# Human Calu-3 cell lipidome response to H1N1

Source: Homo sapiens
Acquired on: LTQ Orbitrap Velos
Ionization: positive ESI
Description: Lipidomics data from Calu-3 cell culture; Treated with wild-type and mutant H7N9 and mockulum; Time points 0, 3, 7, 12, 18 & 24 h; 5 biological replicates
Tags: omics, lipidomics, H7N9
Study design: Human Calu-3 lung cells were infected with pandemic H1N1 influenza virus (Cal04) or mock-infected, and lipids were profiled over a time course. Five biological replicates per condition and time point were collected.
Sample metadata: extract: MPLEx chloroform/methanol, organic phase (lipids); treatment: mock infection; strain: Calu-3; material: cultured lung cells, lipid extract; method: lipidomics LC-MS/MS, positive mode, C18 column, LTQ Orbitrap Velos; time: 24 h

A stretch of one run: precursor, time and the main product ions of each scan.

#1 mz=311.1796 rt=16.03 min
ProductMz, norm. int.
105.043, 145
134.959, 44
143.078, 21
155.116, 31
167.030, 115
181.046, 140
193.095, 64
195.209, 42
205.077, 245
207.113, 143
219.160, 64
233.108, 999
293.215, 97

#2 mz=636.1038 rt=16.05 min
ProductMz, norm. int.
184.025, 52
273.149, 39
283.096, 43
300.206, 31
319.337, 30
424.379, 49
455.315, 110
505.292, 42
528.316, 45
532.141, 36
538.166, 39
556.314, 33
569.954, 30
573.597, 68
575.585, 122
577.390, 35
578.276, 42
579.227, 118
580.202, 158
582.805, 32
592.196, 77
600.272, 122
601.061, 780
603.328, 30
617.867, 106
618.482, 999
619.230, 792
627.152, 51

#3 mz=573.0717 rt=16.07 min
ProductMz, norm. int.
184.015, 362
291.306, 64
301.033, 79
388.103, 84
425.355, 50
428.470, 50
447.386, 48
455.194, 61
458.359, 55
469.225, 48
485.508, 65
488.402, 243
511.269, 79
513.184, 249
514.232, 115
515.353, 55
517.093, 316
529.359, 100
535.759, 54
537.199, 97
545.334, 90
550.046, 59
554.715, 412
555.519, 999
556.484, 304
557.781, 53
564.336, 284
564.948, 71

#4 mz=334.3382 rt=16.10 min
ProductMz, norm. int.
119.086, 225
120.089, 292
121.092, 75
212.237, 24
213.241, 71
214.243, 46
215.256, 13
216.259, 10
334.338, 999

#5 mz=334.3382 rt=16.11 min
ProductMz, norm. int.
119.023, 570
120.025, 882
121.094, 127
181.089, 47
203.117, 55
212.188, 343
213.174, 943
214.187, 718
216.253, 290
222.153, 82
238.177, 56
270.947, 94
274.107, 173
274.975, 64
288.302, 76
289.980, 134
292.360, 66
298.300, 137
306.159, 108
316.235, 999
317.103, 273

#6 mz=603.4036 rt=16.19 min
ProductMz, norm. int.
319.217, 70
365.289, 58
417.151, 44
428.281, 52
438.396, 40
451.265, 35
465.278, 58
483.467, 58
498.106, 37
500.911, 41
502.210, 38
516.867, 64
518.355, 739
540.264, 77
543.139, 236
545.299, 999
547.147, 51
557.178, 62
559.191, 56
560.176, 78
567.607, 48
573.082, 35
575.032, 212
585.097, 257
586.218, 85
591.797, 42
594.544, 404
600.115, 35

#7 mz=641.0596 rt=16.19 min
ProductMz, norm. int.
96.054, 58
106.076, 49
133.985, 47
171.139, 65
173.813, 61
217.896, 48
317.203, 49
354.192, 127
371.766, 52
427.136, 55
510.998, 49
528.197, 152
529.205, 64
560.919, 48
568.834, 55
584.260, 273
585.260, 132
641.057, 999

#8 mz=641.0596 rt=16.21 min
ProductMz, norm. int.
327.066, 35
465.339, 41
489.531, 52
497.383, 38
501.214, 41
518.517, 31
520.915, 75
528.490, 63
529.369, 68
537.788, 62
543.364, 57
555.907, 86
562.549, 31
578.016, 40
580.434, 31
581.398, 82
582.480, 34
583.426, 200
584.364, 999
585.336, 239
596.799, 42
597.480, 34
609.517, 49
611.193, 46
622.485, 128
623.490, 144
625.951, 33
632.065, 35

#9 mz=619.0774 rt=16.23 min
ProductMz, norm. int.
277.239, 125
306.090, 332
307.073, 202
329.145, 90
421.044, 88
422.400, 101
515.408, 107
516.445, 82
518.384, 128
531.178, 127
533.956, 178
542.530, 119
544.591, 147
548.639, 130
556.557, 92
558.864, 189
559.771, 112
563.129, 101
573.532, 180
574.615, 210
577.136, 184
583.113, 161
588.875, 84
600.271, 427
601.225, 999
602.228, 281
609.870, 151
617.405, 90

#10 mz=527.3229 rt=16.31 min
ProductMz, norm. int.
149.024, 21
191.106, 379
398.139, 391
453.683, 75
454.352, 370
471.256, 34
508.738, 26
509.567, 150
510.354, 999

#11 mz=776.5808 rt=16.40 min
ProductMz, norm. int.
183.968, 443
185.173, 56
459.097, 52
489.370, 52
515.516, 72
543.732, 53
587.140, 57
591.583, 999
609.935, 49
615.256, 86
625.125, 150
634.269, 68
652.610, 153
685.858, 56
704.943, 56
711.383, 103
713.058, 134
714.461, 70
716.408, 116
717.594, 222
732.527, 107
740.447, 62
741.531, 65
743.614, 48
758.368, 357
759.519, 852
760.445, 115
768.250, 167

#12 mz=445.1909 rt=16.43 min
ProductMz, norm. int.
159.090, 29
215.065, 131
222.989, 26
241.162, 247
243.256, 35
271.191, 341
279.082, 101
333.051, 140
335.161, 668
353.242, 95
389.120, 999
427.127, 26
429.182, 30

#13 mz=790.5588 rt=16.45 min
ProductMz, norm. int.
257.242, 27
309.306, 74
327.115, 41
371.325, 37
415.290, 32
503.317, 27
526.598, 44
531.057, 45
590.815, 57
591.480, 586
600.455, 30
605.583, 999
607.120, 27
615.646, 36
651.346, 32
654.488, 31
658.193, 39
692.623, 200
702.653, 28
705.313, 54
724.275, 31
731.510, 89
746.496, 43
760.564, 29
768.216, 30
772.396, 212
773.483, 639
786.963, 34

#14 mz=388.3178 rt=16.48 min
ProductMz, norm. int.
124.082, 44
128.953, 56
133.086, 153
147.114, 45
177.067, 79
177.791, 44
223.052, 605
233.945, 45
238.145, 68
255.232, 234
257.022, 46
258.840, 47
269.247, 999
279.113, 156
297.125, 111
320.340, 46
333.066, 343
350.713, 42
358.226, 59
359.235, 258

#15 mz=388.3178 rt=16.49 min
ProductMz, norm. int.
144.039, 36
205.007, 45
215.998, 45
223.142, 95
239.229, 42
254.206, 51
257.268, 39
262.163, 35
265.049, 63
269.258, 999
278.241, 40
279.172, 211
296.227, 56
298.156, 30
303.178, 78
312.181, 61
314.105, 50
315.177, 47
320.700, 42
328.137, 83
330.260, 78
331.161, 53
333.091, 794
342.325, 35
343.985, 104
370.124, 317
371.155, 868
372.157, 36

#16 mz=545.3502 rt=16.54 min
ProductMz, norm. int.
173.141, 50
251.103, 63
311.147, 59
351.297, 61
362.160, 81
371.277, 79
383.334, 78
397.232, 94
402.098, 162
424.372, 69
441.304, 147
445.225, 76
453.453, 72
459.212, 128
460.182, 182
473.383, 74
484.575, 222
485.406, 361
487.002, 261
499.221, 66
500.331, 128
501.207, 139
501.983, 171
508.955, 155
513.289, 66
527.315, 999
528.415, 544
536.449, 199

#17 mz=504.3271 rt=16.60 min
ProductMz, norm. int.
363.264, 724
486.340, 106
487.273, 999
495.839, 32

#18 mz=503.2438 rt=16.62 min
ProductMz, norm. int.
177.158, 33
251.196, 47
265.250, 29
281.127, 43
283.305, 66
297.208, 71
304.960, 29
353.709, 33
362.271, 151
367.314, 273
418.285, 38
424.488, 39
431.373, 34
443.082, 46
444.187, 69
445.153, 120
447.262, 172
457.367, 32
460.170, 76
461.200, 33
461.854, 27
467.286, 45
468.430, 44
471.318, 105
475.203, 36
485.195, 672
486.414, 999
494.825, 201

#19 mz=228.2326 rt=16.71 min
ProductMz, norm. int.
81.883, 86
102.090, 310
111.124, 164
140.112, 183
144.090, 67
158.056, 180
167.126, 175
168.205, 226
170.012, 329
175.170, 154
182.051, 65
186.913, 168
193.073, 222
210.153, 999
211.198, 562

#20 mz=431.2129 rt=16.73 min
ProductMz, norm. int.
91.054, 28
95.026, 33
98.984, 590
117.070, 132
161.073, 42
208.953, 211
210.950, 106
225.044, 138
225.067, 59
281.130, 17
318.922, 15
320.919, 34
337.192, 27
413.075, 12
431.211, 999

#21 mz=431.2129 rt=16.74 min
ProductMz, norm. int.
208.943, 109
210.957, 52
224.963, 324
281.206, 24
307.198, 25
311.276, 40
318.882, 529
319.988, 23
320.873, 999
327.032, 49
335.136, 25
337.141, 72
342.907, 31
353.169, 26
375.184, 64
385.232, 50
413.179, 130

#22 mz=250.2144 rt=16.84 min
ProductMz, norm. int.
87.019, 49
105.028, 49
126.007, 26
129.031, 42
164.199, 93
164.836, 71
180.162, 138
192.130, 218
205.153, 41
206.132, 116
214.859, 62
232.262, 999
233.150, 355

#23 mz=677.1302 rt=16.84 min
ProductMz, norm. int.
165.857, 115
170.090, 125
184.073, 684
201.090, 106
204.803, 131
220.753, 138
414.493, 109
415.182, 127
515.320, 999
592.248, 123
628.507, 122

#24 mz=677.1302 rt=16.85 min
ProductMz, norm. int.
184.049, 206
283.057, 303
411.472, 86
449.482, 112
469.445, 87
477.147, 86
515.382, 500
530.325, 109
540.779, 90
557.163, 102
579.496, 115
581.045, 139
589.015, 95
592.171, 291
593.631, 90
609.773, 87
616.663, 378
617.560, 114
619.503, 247
620.295, 238
621.582, 197
631.474, 176
633.079, 251
641.524, 260
646.733, 90
658.482, 762
659.441, 999
660.525, 121

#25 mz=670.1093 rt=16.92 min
ProductMz, norm. int.
329.171, 194
344.156, 161
357.245, 166
443.388, 284
448.410, 200
481.655, 368
482.425, 252
483.289, 188
488.432, 177
495.449, 286
513.092, 162
542.525, 231
546.490, 164
549.418, 302
571.512, 606
574.253, 200
585.148, 999
590.278, 558
610.217, 613
627.215, 169
632.248, 307
634.191, 280
635.384, 236
637.197, 169
651.613, 773
652.395, 968
653.247, 732
660.868, 218

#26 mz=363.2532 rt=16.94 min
ProductMz, norm. int.
99.092, 200
133.127, 50
148.967, 166
177.147, 41
195.177, 225
205.180, 33
223.232, 21
229.261, 78
231.155, 30
247.087, 999
251.005, 45
257.243, 61
261.189, 21
265.169, 212
271.242, 40
279.137, 37
301.145, 37
303.094, 78
305.145, 30
307.149, 390
317.322, 47
319.321, 25
327.311, 41
331.260, 30
345.256, 310
346.253, 36

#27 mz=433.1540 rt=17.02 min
ProductMz, norm. int.
98.984, 999
147.117, 56
208.953, 101
210.950, 125
223.051, 22
244.997, 100
321.028, 40
377.091, 53
433.153, 291

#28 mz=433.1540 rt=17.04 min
ProductMz, norm. int.
208.866, 100
210.879, 87
245.011, 29
279.186, 46
318.882, 102
320.887, 999
321.962, 60
322.857, 654
323.951, 41
377.077, 191
415.322, 39

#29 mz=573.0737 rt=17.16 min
ProductMz, norm. int.
184.101, 225
260.956, 336
311.216, 92
313.387, 57
332.142, 93
346.101, 122
372.282, 123
373.320, 122
411.370, 58
427.388, 103
442.954, 87
455.118, 75
467.695, 94
488.076, 338
497.275, 71
511.337, 104
512.414, 141
513.269, 214
514.118, 85
515.428, 93
517.135, 491
529.039, 179
537.194, 177
554.437, 339
555.448, 999
556.390, 121
564.086, 368
564.843, 161

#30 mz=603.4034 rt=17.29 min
ProductMz, norm. int.
175.209, 171
199.111, 319
223.169, 135
265.325, 999
279.271, 310
319.356, 587
327.216, 280
341.311, 176
379.309, 522
435.976, 217
453.175, 261
471.435, 368
472.695, 288
506.997, 185
518.367, 567
519.157, 161
521.184, 230
540.134, 313
540.771, 310
544.387, 344
545.352, 770
561.356, 141
562.024, 316
570.713, 313
574.623, 229
575.428, 194
581.342, 304
585.357, 264
